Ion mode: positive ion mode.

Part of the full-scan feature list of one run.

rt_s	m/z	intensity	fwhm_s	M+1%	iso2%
349	128.953	5.3e1	25	-	-
349	111.519	6.1e0	2	-	-
349	112.956	1.3e1	6	-	-
350	111.982	2.4e1	8	-	-
350	580.136	2.2e1	3	-	-
350	110.019	2.0e1	21	-	-
350	130.007	1.3e1	6	-	-
350	130.011	1.4e1	4	-	-
350	100.511	1.3e1	3	-	-
351	115.967	2.2e1	7	-	-
351	169.978	1.3e1	8	-	-
353	1548.162	1.1e1	5	-	-
353	117.959	6.1e0	4	-	-
354	186.958	4.1e1	22	-	-
354	775.187	1.8e1	3	-	-
355	776.210	1.1e1	3	-	-
355	233.987	2.4e1	3	-	-
355	831.232	1.3e1	4	-	-
356	139.037	3.3e1	3	-	-
356	100.509	1.4e1	16	-	-
357	358.145	3.7e1	4	-	-
357	1705.372	3.2e1	3	-	-
357	935.294	6.1e0	4	-	-
357	340.139	1.6e1	4	-	-
357	1472.504	1.2e1	3	-	-
357	117.951	8.6e0	4	-	-
358	154.990	1.7e1	5	-	-
358	126.960	8.1e0	7	-	-
358	1727.778	5.1e0	4	-	-
359	570.325	6.1e0	5	-	-
359	130.009	1.6e1	6	-	-
360	158.001	3.3e1	12	-	-
361	241.883	1.0e1	4	-	-
361	139.031	5.7e0	8	-	-
362	141.957	5.1e1	4	-	-
363	111.521	8.3e0	4	-	-
363	149.955	1.0e1	2	-	-
363	117.961	7.1e0	5	-	-
364	775.199	4.2e1	4	-	-
364	130.006	1.7e1	5	-	-
